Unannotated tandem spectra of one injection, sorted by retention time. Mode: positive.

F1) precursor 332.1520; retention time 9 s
m/z:
105.0333, 149.0591, 150.0620, 152.9532, 164.9893, 169.0296, 170.9282, 176.9450, 220.8936, 247.8624, 274.9616, 286.9275, 295.1931
rel_int:
24, 100, 17, 6, 5, 5, 5, 7, 5, 5, 5, 5, 8

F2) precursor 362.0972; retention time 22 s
m/z:
97.0278, 109.0280, 127.0385, 145.0482, 158.9944, 163.0588, 170.0302, 170.9946, 177.0072, 182.0316, 189.0082, 191.0375, 200.0434, 201.0069, 207.0216, 219.0176, 237.0291, 261.0264, 272.0650, 279.0386, 321.0505, 347.0960
rel_int:
33, 19, 61, 55, 31, 21, 19, 53, 20, 86, 28, 100, 71, 38, 19, 34, 42, 67, 29, 89, 30, 21

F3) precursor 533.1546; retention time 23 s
m/z:
182.0335, 191.0378, 200.0445, 219.0135, 242.0537, 251.0581, 261.0277, 263.0584, 272.0651, 279.0391, 281.0699, 321.0512, 323.0777, 332.0867, 344.0834, 353.0898, 354.0936, 362.0966, 363.0628, 363.0969, 364.0934, 381.0709
rel_int:
13, 35, 22, 3, 3, 6, 8, 24, 44, 11, 29, 15, 3, 7, 11, 39, 4, 100, 3, 9, 3, 3

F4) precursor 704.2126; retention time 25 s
m/z:
145.0490, 163.0598, 272.0653, 281.0698, 325.1136, 353.0913, 362.0964, 363.0994, 365.1051, 366.1096
rel_int:
4, 13, 3, 2, 5, 6, 37, 3, 100, 6

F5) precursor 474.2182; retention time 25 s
m/z:
86.0980, 87.0999, 105.0371, 117.0373, 130.0553, 132.0773, 132.1023, 133.0588, 133.1085, 134.0441, 134.1101, 145.0507, 149.0131, 163.0573, 191.0405, 261.0278, 275.0442, 280.0941, 310.1559, 362.0912, 365.0965, 419.2874
rel_int:
42, 4, 4, 5, 5, 24, 100, 7, 9, 5, 4, 8, 4, 24, 6, 8, 5, 5, 4, 7, 7, 5

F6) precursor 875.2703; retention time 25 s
m/z:
272.0637, 353.0904, 362.0965, 363.0996, 533.1555, 533.6552, 534.1594
rel_int:
2, 4, 100, 7, 10, 5, 2

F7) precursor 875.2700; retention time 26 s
m/z:
353.0910, 362.0968, 363.0988, 533.1547, 533.6586, 534.1575
rel_int:
4, 100, 6, 12, 5, 2

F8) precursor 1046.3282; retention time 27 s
m/z:
163.0598, 325.1148, 343.1203, 362.0968, 363.0999, 364.0935, 365.1060, 366.1121, 533.1533, 533.6539, 534.1567
rel_int:
3, 4, 3, 100, 11, 4, 16, 3, 44, 16, 6

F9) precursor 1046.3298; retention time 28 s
m/z:
163.0607, 325.1128, 343.1282, 360.1531, 362.0963, 363.0999, 365.1062, 533.1558, 533.6549, 534.1585, 534.6564
rel_int:
4, 5, 3, 2, 100, 9, 9, 39, 15, 5, 2

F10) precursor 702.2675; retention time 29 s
m/z:
127.0387, 145.0493, 163.0600, 164.0632, 263.0596, 272.0643, 281.0685, 321.0493, 325.1121, 343.1231, 344.0875, 353.0914, 362.0970, 363.0984, 365.1046
rel_int:
3, 15, 38, 4, 5, 8, 8, 2, 12, 4, 3, 16, 100, 6, 9

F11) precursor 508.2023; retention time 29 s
m/z:
93.0730, 109.0301, 120.0806, 121.0838, 127.0409, 131.0480, 145.0512, 149.0606, 163.0598, 163.0904, 166.0861, 167.0538, 167.0920, 204.0866, 205.0286, 319.0831, 353.0907, 365.1046, 383.0774
rel_int:
2, 3, 100, 12, 4, 8, 3, 10, 2, 2, 71, 2, 10, 4, 2, 2, 2, 19, 4

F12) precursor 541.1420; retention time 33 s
m/z:
115.0414, 127.0405, 145.0508, 163.0542, 198.9691, 208.0387, 216.9810, 218.9990, 228.9780, 234.9855, 261.0256, 271.0449, 276.9998, 278.0019, 295.0131, 319.0099, 337.0237, 361.0739, 370.0830, 377.0401, 379.0250, 397.0444
rel_int:
14, 12, 10, 8, 13, 8, 8, 8, 13, 17, 15, 15, 100, 14, 18, 14, 31, 8, 15, 9, 30, 55

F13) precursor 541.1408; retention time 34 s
m/z:
97.0265, 127.0456, 145.0515, 163.0592, 198.9693, 216.9785, 234.9934, 271.0464, 277.0000, 278.0044, 279.0367, 295.0127, 307.0039, 352.0710, 353.0955, 355.0309, 365.1102, 366.1274, 379.0350, 397.0422, 398.0393, 399.0385
rel_int:
9, 16, 9, 9, 15, 17, 17, 17, 100, 14, 16, 38, 11, 9, 14, 9, 11, 12, 31, 59, 10, 11

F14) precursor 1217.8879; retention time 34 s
m/z:
163.0602, 204.0859, 325.1128, 343.1266, 344.1256, 360.1471, 362.0960, 363.1055, 364.0943, 365.1047, 366.1363, 533.1535, 533.6559, 534.1589, 534.6631, 535.1505, 704.2108, 704.7164, 705.2167, 876.2968, 877.2950, 878.2967
rel_int:
5, 5, 6, 6, 3, 3, 100, 6, 2, 7, 5, 85, 36, 16, 6, 3, 7, 6, 4, 12, 2, 2

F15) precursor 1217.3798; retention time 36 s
m/z:
163.0579, 204.0865, 325.1106, 343.1280, 360.1475, 362.0955, 363.0958, 365.1055, 366.1372, 381.0771, 512.1912, 533.1546, 533.6557, 534.1534, 534.6647, 702.2211, 704.2067, 704.7051, 705.2216, 707.2057, 876.3013, 877.2811
rel_int:
4, 3, 5, 6, 4, 99, 9, 11, 6, 3, 3, 100, 41, 15, 7, 3, 15, 7, 3, 2, 7, 4

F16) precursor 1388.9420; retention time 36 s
m/z:
163.0603, 325.1115, 343.1250, 344.1268, 360.1499, 361.1544, 362.0977, 363.0959, 364.0988, 365.1050, 366.1148, 381.0823, 533.1518, 533.6548, 534.1588, 534.6608, 685.2249, 704.2095, 704.7097, 705.2115, 707.2219, 709.2015
rel_int:
7, 18, 14, 4, 19, 4, 77, 3, 4, 56, 7, 5, 100, 37, 17, 6, 3, 26, 10, 9, 8, 4

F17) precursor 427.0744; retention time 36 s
m/z:
110.9784, 124.9944, 145.0486, 158.9928, 161.0120, 165.0070, 171.0020, 177.0075, 189.0057, 195.0152, 201.0045, 203.0227, 213.0082, 219.0161, 237.0298, 261.0273, 265.0509, 279.0388, 297.0428, 307.0347, 321.0514, 381.0593
rel_int:
4, 4, 5, 8, 8, 6, 7, 7, 18, 5, 10, 4, 7, 11, 10, 39, 4, 100, 4, 5, 4, 5

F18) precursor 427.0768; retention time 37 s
m/z:
124.9929, 140.9851, 158.9977, 170.9995, 177.0105, 179.0192, 182.0289, 189.0064, 191.0358, 195.0135, 201.0069, 203.0229, 207.0159, 211.9533, 212.9997, 219.0187, 237.0262, 261.0272, 262.0274, 279.0404, 280.0437, 321.0511
rel_int:
11, 7, 18, 7, 10, 12, 6, 14, 12, 16, 19, 15, 7, 7, 7, 25, 25, 72, 7, 100, 11, 8

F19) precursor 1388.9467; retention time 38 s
m/z:
163.0597, 325.1141, 343.1262, 344.1253, 360.1510, 362.0954, 363.0990, 364.0948, 365.1053, 366.1044, 533.1547, 533.6548, 534.1565, 534.6545, 702.2601, 704.2151, 704.7145, 705.2206, 706.2182, 707.2147, 708.2157, 729.2087
rel_int:
8, 9, 16, 2, 19, 62, 3, 3, 69, 9, 100, 34, 11, 3, 3, 26, 5, 8, 3, 11, 3, 3

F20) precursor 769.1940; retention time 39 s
m/z:
148.0764, 261.0254, 273.0193, 279.0384, 297.0471, 310.0143, 321.0506, 322.0589, 362.1005, 365.1073, 366.1069, 393.0710, 425.0524, 425.1110, 427.0752, 428.0788, 429.0675, 483.1020, 484.1074, 485.1049, 603.1417, 622.0244
rel_int:
7, 22, 5, 52, 5, 6, 57, 6, 13, 12, 7, 15, 7, 7, 49, 7, 5, 100, 7, 7, 34, 20

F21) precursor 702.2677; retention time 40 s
m/z:
127.0398, 145.0485, 163.0597, 164.0634, 191.0383, 263.0611, 272.0632, 281.0692, 321.0528, 325.1131, 343.1237, 344.0867, 353.0939, 362.0969, 363.0995, 365.1049
rel_int:
3, 11, 27, 2, 3, 4, 11, 6, 4, 9, 3, 2, 15, 100, 7, 10

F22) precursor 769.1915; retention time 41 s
m/z:
168.0605, 261.0294, 279.0364, 298.0498, 321.0494, 322.0512, 348.9988, 354.1093, 365.1025, 393.0710, 394.0799, 427.0760, 428.0748, 430.0513, 483.1015, 484.1077, 543.1110, 597.5616, 603.1454, 604.1340, 604.1647, 622.0386
rel_int:
6, 30, 54, 6, 61, 7, 6, 6, 9, 14, 8, 56, 12, 6, 100, 11, 11, 6, 32, 6, 6, 10

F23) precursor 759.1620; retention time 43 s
m/z:
104.1038, 239.0948, 261.0273, 279.0371, 297.0537, 321.0492, 322.0467, 374.0150, 389.0585, 417.0484, 418.0551, 419.0450, 435.0539, 436.0663, 437.0520, 444.0659, 483.1014, 484.1068, 536.7791, 543.1164, 603.1461, 604.1513
rel_int:
5, 4, 12, 35, 8, 47, 6, 5, 4, 19, 5, 12, 26, 5, 17, 5, 100, 15, 5, 4, 28, 6

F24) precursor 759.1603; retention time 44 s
m/z:
138.0522, 261.0245, 273.0257, 279.0360, 280.0445, 321.0490, 322.0497, 333.0341, 365.0991, 393.0711, 417.0440, 419.0468, 435.0634, 437.0584, 438.0553, 483.1042, 484.1111, 485.1093, 543.1228, 603.1413, 604.1378, 604.1628
rel_int:
6, 24, 7, 43, 8, 75, 18, 7, 15, 13, 35, 15, 44, 16, 7, 100, 14, 9, 7, 35, 11, 13

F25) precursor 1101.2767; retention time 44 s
m/z:
279.0393, 297.0530, 321.0437, 325.1182, 362.1092, 365.1026, 417.0486, 435.0563, 437.0518, 438.0577, 483.1052, 484.1061, 493.5191, 543.1277, 603.1406, 604.1481, 723.1785, 746.5755, 759.1593, 760.1699, 761.1668, 788.0948
rel_int:
8, 6, 9, 8, 6, 15, 15, 42, 17, 6, 37, 10, 6, 8, 100, 31, 22, 6, 54, 25, 12, 8

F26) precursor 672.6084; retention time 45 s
m/z:
138.0260, 182.0347, 191.0378, 200.0412, 201.0107, 237.0277, 244.0683, 254.0523, 261.0296, 263.0605, 272.0619, 274.0652, 279.0367, 281.0752, 321.0421, 344.0883, 344.1212, 353.0891, 362.0965, 365.0997, 603.1723, 622.0334
rel_int:
4, 6, 12, 23, 4, 5, 4, 6, 10, 9, 25, 4, 11, 10, 8, 8, 6, 40, 100, 6, 4, 10

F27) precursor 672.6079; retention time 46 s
m/z:
161.0275, 182.0348, 191.0405, 200.0448, 249.0282, 261.0299, 263.0586, 272.0677, 281.0716, 291.0461, 321.0512, 323.0877, 344.0909, 353.0916, 354.0960, 362.0959, 363.0639, 364.1023, 381.0691, 422.0071, 451.0741, 622.0272
rel_int:
5, 9, 14, 7, 5, 8, 16, 23, 12, 6, 14, 6, 4, 39, 5, 100, 5, 5, 7, 4, 4, 9

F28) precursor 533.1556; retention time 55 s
m/z:
182.0338, 191.0396, 192.0411, 200.0432, 209.0525, 231.0169, 242.0594, 261.0296, 263.0633, 264.0706, 272.0645, 273.0646, 279.0353, 279.0750, 281.0729, 302.0797, 321.0505, 332.0919, 344.0823, 353.0926, 362.0950, 381.0747
rel_int:
12, 25, 7, 8, 9, 7, 8, 9, 15, 7, 40, 9, 11, 6, 23, 7, 17, 6, 11, 35, 100, 7

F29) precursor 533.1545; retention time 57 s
m/z:
101.0224, 155.0311, 175.0201, 182.0335, 191.0400, 200.0437, 213.0099, 261.0276, 263.0639, 272.0629, 275.0593, 279.0357, 281.0671, 321.0518, 344.0839, 353.0910, 362.0982, 363.1024, 364.1003, 370.8932, 381.0703, 410.9177
rel_int:
8, 8, 7, 36, 30, 38, 8, 33, 11, 57, 7, 18, 14, 27, 22, 64, 100, 11, 7, 7, 6, 8

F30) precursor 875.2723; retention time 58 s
m/z:
191.0404, 304.9458, 362.0968, 363.0995, 364.0915, 365.1079, 402.3326, 436.0156, 462.0031, 497.0056, 502.0286, 530.6879, 533.1559, 533.6464, 578.0632, 596.0438, 615.0404, 702.2246, 709.1889, 735.9651, 740.8036, 853.0913
rel_int:
4, 5, 100, 12, 5, 6, 5, 5, 4, 5, 4, 6, 12, 6, 4, 5, 4, 5, 5, 5, 5, 5

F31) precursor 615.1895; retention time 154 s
m/z:
226.0263, 301.0722, 337.1042, 338.1075, 339.1093, 427.4378
rel_int:
2, 18, 100, 12, 5, 2

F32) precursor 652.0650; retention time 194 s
m/z:
207.0885, 227.0708, 228.8667, 237.1311, 300.6789, 336.8604, 337.1043, 337.1530, 338.1002, 383.1858, 422.7661, 459.1097, 470.4557, 471.0422, 478.8539, 502.0210, 519.0798, 597.7511, 602.0292, 603.0087, 616.9932, 622.0341
rel_int:
6, 5, 5, 10, 6, 7, 100, 5, 14, 8, 6, 5, 5, 6, 5, 5, 6, 5, 13, 5, 5, 9

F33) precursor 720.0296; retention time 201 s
m/z:
102.0540, 157.1081, 175.1218, 183.1508, 211.1458, 215.1366, 217.0822, 272.1314, 298.1746, 340.2002, 382.2495, 467.3424, 477.2301, 575.9273, 576.2635, 576.5869, 588.0061, 622.0306, 637.6237, 692.3893, 692.7194, 716.0617
rel_int:
27, 54, 24, 100, 33, 30, 28, 27, 23, 20, 26, 20, 22, 27, 28, 40, 22, 27, 21, 21, 25, 22

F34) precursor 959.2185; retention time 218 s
m/z:
143.1162, 171.0694, 183.1492, 184.1510, 189.1222, 211.1445, 286.1762, 287.1759, 401.2451, 516.2521, 649.6233, 715.5262, 787.8782, 788.1229, 799.9949, 825.8871, 858.6624, 858.9196, 859.1558, 888.1586, 895.4299, 955.4227
rel_int:
4, 3, 15, 6, 4, 24, 100, 9, 4, 4, 3, 3, 4, 3, 3, 4, 5, 4, 4, 4, 3, 5

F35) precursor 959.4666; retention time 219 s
m/z:
183.1477, 189.1210, 211.1444, 212.1464, 286.1758, 287.1795, 302.1429, 302.1725, 333.6667, 337.1067, 379.7108, 464.2447, 523.2798, 530.5797, 622.0218, 747.6758, 762.8292, 787.8843, 858.4026, 858.6518, 858.8870, 863.6530
rel_int:
70, 12, 28, 7, 100, 10, 8, 8, 7, 7, 10, 8, 7, 6, 9, 7, 9, 8, 7, 7, 7, 7

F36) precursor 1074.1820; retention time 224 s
m/z:
86.0919, 183.1508, 189.1086, 191.1281, 235.0911, 284.1516, 286.1785, 287.1767, 401.2314, 516.2473, 717.4053, 767.2338, 774.6572, 775.8372, 819.8573, 837.9203, 842.0248, 845.7298, 901.0688, 946.4422, 969.8124, 979.1235
rel_int:
9, 21, 7, 8, 8, 9, 100, 13, 9, 7, 8, 8, 7, 8, 9, 7, 7, 9, 7, 12, 7, 7

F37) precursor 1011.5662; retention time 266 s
m/z:
169.0964, 177.1004, 198.1257, 205.0964, 211.1445, 226.1198, 227.1064, 248.1584, 268.1682, 269.1676, 297.1566, 340.1867, 367.2296, 410.2441, 452.2119, 453.2460, 566.3243, 572.3256, 770.4126, 776.4713, 830.4802, 883.5027
rel_int:
23, 26, 20, 23, 34, 100, 42, 18, 69, 19, 21, 25, 36, 29, 19, 45, 21, 23, 28, 21, 19, 23

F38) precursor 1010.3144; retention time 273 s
m/z:
169.1353, 197.1288, 205.1152, 280.1644, 282.1802, 298.1756, 325.1849, 365.2028, 396.2270, 426.2323, 448.2316, 456.2709, 509.3087, 572.3301, 572.8305, 622.3975, 680.4142, 729.4056, 740.3809, 862.4743, 863.4836, 933.5143
rel_int:
88, 72, 45, 67, 39, 31, 100, 46, 76, 60, 42, 33, 47, 86, 29, 54, 30, 47, 30, 59, 32, 44

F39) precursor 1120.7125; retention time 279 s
m/z:
169.0959, 183.1490, 198.1253, 211.1442, 226.1193, 245.1272, 268.1670, 282.1810, 318.1487, 324.2269, 340.1621, 340.1924, 344.2001, 367.2340, 410.2396, 453.2453, 465.2137, 473.2368, 566.3326, 621.8609, 1037.5463, 1038.0500
rel_int:
34, 49, 29, 44, 100, 29, 40, 32, 27, 32, 30, 22, 23, 37, 57, 48, 23, 43, 29, 23, 34, 26

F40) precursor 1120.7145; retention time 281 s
m/z:
169.0967, 183.1485, 211.1441, 217.1326, 226.1183, 233.1289, 245.1279, 268.1676, 282.1812, 318.1453, 340.1631, 367.2313, 410.2401, 437.2187, 453.2442, 473.2405, 480.3152, 566.3323, 578.2992, 776.4705, 1037.5431, 1038.0496
rel_int:
26, 45, 58, 37, 100, 30, 49, 35, 25, 40, 47, 42, 60, 25, 30, 33, 32, 42, 33, 26, 26, 39

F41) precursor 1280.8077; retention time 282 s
m/z:
169.0963, 183.1483, 211.1458, 217.1351, 226.1178, 245.1278, 268.1647, 282.1865, 318.1458, 340.1671, 367.2325, 410.2361, 437.2183, 465.2134, 473.2450, 566.3313, 578.2972, 1037.5288, 1038.5485, 1135.5961, 1136.0975, 1136.6005
rel_int:
42, 37, 70, 29, 100, 35, 59, 37, 32, 35, 48, 79, 31, 32, 32, 39, 35, 38, 29, 60, 53, 33

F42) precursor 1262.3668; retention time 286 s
m/z:
183.1466, 198.1217, 211.1430, 226.1179, 245.1298, 268.1643, 324.2267, 340.1587, 344.1925, 367.2296, 410.2408, 453.2467, 465.2168, 473.2373, 480.3093, 566.3301, 578.3030, 973.5027, 1071.5605, 1072.0637, 1072.5615, 1128.0890
rel_int:
50, 30, 63, 89, 60, 32, 29, 51, 32, 49, 64, 28, 31, 34, 33, 47, 61, 33, 100, 69, 52, 28

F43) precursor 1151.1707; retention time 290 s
m/z:
169.0981, 183.1472, 211.1445, 217.1318, 226.1185, 244.1651, 245.1261, 261.1240, 268.1657, 318.1456, 340.1619, 367.2355, 410.2400, 453.2489, 465.2115, 473.2372, 584.3056, 584.8076, 677.3963, 776.4667, 889.5527, 942.4924
rel_int:
26, 48, 51, 33, 100, 31, 27, 26, 27, 28, 55, 31, 51, 32, 27, 48, 55, 27, 29, 27, 41, 29

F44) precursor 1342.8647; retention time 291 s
m/z:
211.1421, 226.1196, 244.1668, 261.1237, 268.1668, 318.1424, 340.1650, 367.2336, 410.2435, 465.2158, 473.2372, 566.3256, 578.2974, 584.3137, 682.3654, 682.8727, 683.3684, 738.9181, 739.4048, 776.4651, 1167.6071, 1168.6096
rel_int:
66, 100, 48, 63, 73, 62, 61, 63, 96, 48, 47, 50, 65, 73, 53, 48, 63, 45, 46, 47, 81, 55

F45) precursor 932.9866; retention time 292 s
m/z:
169.0984, 183.1470, 211.1428, 226.1193, 227.1119, 233.1291, 245.1304, 261.1233, 268.1653, 318.1466, 324.2253, 340.1705, 367.2316, 410.2380, 453.2374, 473.2404, 566.3317, 578.2993, 584.3047, 609.2941, 699.3395, 776.4710
rel_int:
17, 69, 24, 100, 27, 28, 29, 26, 23, 19, 20, 32, 17, 26, 19, 34, 26, 23, 27, 18, 19, 17

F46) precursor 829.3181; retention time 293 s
m/z:
120.0795, 129.1027, 136.0744, 183.1491, 184.1501, 209.0920, 211.1433, 226.1173, 227.1047, 244.1723, 268.1641, 282.1801, 340.1617, 340.1876, 436.2513, 453.2460, 473.2386, 566.3336, 584.3051, 600.2665, 677.4024, 699.3229
rel_int:
20, 18, 51, 60, 26, 21, 83, 100, 42, 19, 36, 17, 17, 22, 34, 25, 31, 19, 22, 19, 29, 17

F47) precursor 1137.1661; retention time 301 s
m/z:
101.0697, 138.0520, 183.1496, 184.1505, 204.0854, 211.1449, 226.1201, 323.1678, 324.2322, 327.1685, 339.1964, 340.1594, 341.1733, 354.1763, 415.2635, 436.2578, 437.2547, 550.3098, 624.3677, 776.4547, 905.4771, 1060.6155
rel_int:
14, 17, 31, 14, 14, 37, 100, 15, 16, 18, 19, 23, 20, 15, 14, 24, 14, 17, 16, 17, 15, 15

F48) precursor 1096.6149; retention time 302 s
m/z:
115.0871, 183.1479, 197.1268, 198.1219, 211.1439, 226.1182, 245.1301, 257.1239, 323.1713, 339.2071, 340.1597, 354.1761, 396.2188, 436.2529, 440.2460, 453.2430, 484.7834, 511.2839, 552.3121, 624.3740, 640.8816, 663.4221
rel_int:
24, 64, 16, 26, 31, 100, 19, 15, 25, 17, 16, 22, 17, 27, 18, 15, 16, 18, 16, 24, 18, 16

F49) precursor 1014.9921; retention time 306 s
m/z:
115.0841, 183.1492, 198.1227, 211.1433, 217.1320, 226.1180, 227.1213, 233.1249, 257.1274, 260.1045, 327.1631, 341.1831, 436.2535, 507.2200, 511.2897, 533.3082, 598.2994, 624.3689, 625.3795, 626.8815, 640.3834, 697.3658
rel_int:
11, 44, 18, 34, 11, 100, 17, 12, 11, 11, 15, 18, 22, 14, 15, 14, 18, 20, 11, 11, 12, 13

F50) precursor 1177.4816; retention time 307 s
m/z:
183.1494, 198.1222, 211.1443, 226.1172, 227.1185, 323.1707, 341.1834, 342.1855, 436.2574, 437.2532, 453.2429, 470.2396, 511.2927, 533.3081, 598.3082, 624.3695, 625.3719, 663.4180, 887.4852, 905.4818, 906.4814, 1059.6089
rel_int:
25, 22, 29, 100, 18, 36, 55, 24, 33, 13, 15, 18, 14, 12, 17, 14, 14, 12, 17, 25, 12, 21

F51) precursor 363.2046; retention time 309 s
m/z:
183.0668, 201.0809, 203.0815, 219.0893, 220.0928, 237.1003, 237.1464, 238.1030, 239.1029, 255.1130
rel_int:
12, 6, 3, 19, 3, 100, 3, 8, 3, 8

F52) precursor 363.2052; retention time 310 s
m/z:
84.9586, 130.0224, 133.0292, 166.0378, 172.9874, 183.0670, 184.9090, 198.0554, 201.0776, 213.0898, 216.0210, 216.9989, 219.0902, 237.1011, 238.1039, 239.1086, 248.9841, 253.1131, 255.1083, 335.1991, 343.2163, 363.2006
rel_int:
4, 3, 2, 3, 2, 10, 3, 2, 4, 2, 3, 3, 29, 100, 11, 3, 2, 3, 9, 2, 3, 7

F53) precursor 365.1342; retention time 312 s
m/z:
84.9612, 126.9716, 149.0180, 162.9977, 182.0305, 183.0837, 191.0279, 201.0836, 205.0383, 207.0531, 218.9412, 219.0439, 219.0902, 237.1001, 238.1080, 241.1061, 254.9674, 255.1080, 260.1298, 319.1966, 336.1866, 365.1363
rel_int:
6, 5, 5, 6, 6, 5, 7, 13, 5, 5, 7, 6, 17, 100, 13, 9, 7, 6, 8, 6, 6, 10

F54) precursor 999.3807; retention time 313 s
m/z:
115.0854, 183.1482, 198.1247, 211.1428, 226.1184, 268.1281, 286.1408, 298.1744, 323.1695, 325.1851, 327.1669, 354.1763, 371.2294, 381.2137, 399.2230, 436.2533, 507.2206, 511.2836, 598.3049, 624.3705, 697.3687, 862.4744
rel_int:
15, 55, 30, 33, 100, 49, 38, 14, 37, 15, 17, 35, 14, 32, 32, 26, 15, 15, 17, 35, 21, 14

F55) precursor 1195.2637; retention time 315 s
m/z:
183.1501, 211.1448, 226.1174, 268.1280, 286.1382, 323.1714, 327.1637, 371.2312, 381.2119, 399.2227, 436.2544, 437.2583, 470.2397, 511.2872, 598.3011, 624.3713, 697.3634, 784.9540, 1059.6213, 1060.6023, 1143.6587, 1144.6432
rel_int:
40, 44, 100, 45, 56, 25, 19, 20, 57, 59, 52, 22, 30, 27, 26, 23, 21, 22, 26, 23, 33, 21

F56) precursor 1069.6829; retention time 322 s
m/z:
169.1329, 183.1479, 198.1239, 211.1446, 226.1177, 309.1588, 323.1714, 324.2253, 354.1758, 436.2578, 452.2932, 453.2442, 473.2359, 507.2189, 552.3117, 624.3661, 640.3802, 862.4709, 946.5366, 955.7943, 1059.6171, 1060.6195
rel_int:
17, 34, 17, 48, 100, 20, 22, 14, 20, 27, 13, 16, 13, 14, 16, 19, 15, 14, 15, 15, 15, 15

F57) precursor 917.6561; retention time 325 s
m/z:
181.0962, 183.1483, 197.1305, 211.1425, 212.1509, 226.1187, 243.1447, 295.1781, 323.1701, 325.1913, 327.1678, 354.1808, 381.2101, 436.2523, 453.2505, 507.2216, 511.2848, 549.3104, 598.3086, 624.3722, 640.3892, 697.3691
rel_int:
26, 48, 26, 59, 18, 100, 25, 16, 30, 17, 18, 29, 16, 23, 23, 39, 24, 16, 25, 40, 24, 17

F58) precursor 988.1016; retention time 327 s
m/z:
110.0712, 115.0881, 136.0794, 183.1485, 198.1231, 211.1428, 212.1449, 217.1307, 226.1168, 260.1031, 261.1251, 268.1670, 309.1554, 323.1731, 325.1898, 436.2542, 511.2872, 598.2883, 640.3678, 697.3660, 762.4139, 934.1738
rel_int:
19, 21, 17, 46, 16, 56, 15, 17, 100, 22, 17, 15, 20, 15, 16, 40, 21, 15, 20, 18, 15, 15

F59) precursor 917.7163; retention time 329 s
m/z:
101.0710, 136.0739, 183.1517, 198.1246, 199.1103, 200.1394, 211.1455, 217.1331, 226.1178, 298.1753, 305.1614, 309.1566, 323.1735, 327.1668, 339.2042, 436.2616, 511.2873, 604.8240, 624.3654, 640.3717, 641.3911, 753.4433
rel_int:
22, 16, 30, 33, 16, 16, 45, 24, 100, 16, 16, 15, 23, 19, 18, 16, 35, 16, 16, 28, 15, 17

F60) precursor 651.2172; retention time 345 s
m/z:
187.0286, 193.0009, 203.0966, 204.8903, 216.0159, 286.9223, 333.2033, 337.1029, 338.1194, 386.9359, 405.1440, 405.2416, 418.9763, 445.8830, 471.4570, 477.9529, 480.9261, 488.0146, 581.1584, 622.0186, 622.9633, 644.0627
rel_int:
6, 6, 7, 7, 7, 7, 6, 100, 20, 6, 6, 6, 7, 6, 6, 6, 7, 7, 7, 11, 6, 6

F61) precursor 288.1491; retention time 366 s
m/z:
151.0255, 153.1376, 168.8635, 179.0453, 211.0999, 212.1069, 229.1102, 244.0853, 247.1220, 248.1266, 249.1293, 259.1213, 263.0952, 265.1308, 265.1824, 265.2589, 266.1375, 267.1386, 279.1450, 281.1033, 283.1410, 288.1449
rel_int:
3, 4, 4, 4, 19, 5, 20, 4, 69, 11, 4, 4, 6, 100, 4, 4, 14, 4, 3, 3, 26, 6

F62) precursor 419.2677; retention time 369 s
m/z:
211.1005, 229.1113, 230.1118, 247.1212, 248.1248, 265.1310, 266.1348, 267.1319, 283.1424, 401.2631, 402.2690, 419.2704
rel_int:
13, 14, 3, 65, 7, 100, 12, 4, 10, 2, 2, 2

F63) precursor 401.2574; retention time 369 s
m/z:
97.1015, 115.9584, 178.0956, 194.9731, 197.0125, 199.1148, 205.0407, 211.0980, 229.1095, 230.1217, 247.0886, 247.1198, 248.1235, 249.1548, 257.0952, 262.9522, 265.1313, 265.1969, 265.2764, 266.1346, 283.1417, 311.9449
rel_int:
4, 5, 4, 4, 6, 4, 4, 17, 22, 3, 6, 65, 6, 13, 3, 4, 100, 3, 4, 5, 4, 4

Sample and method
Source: Homo sapiens
MS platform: maXis
Sample: material: breast milk; method: positive ESI, C18 RP-UPLC, maXis Impact, 5 uL injection; clinical group: healthy; extract: methanol-water (4:1)
Keywords: breast milk, GNPS, SEED CMI
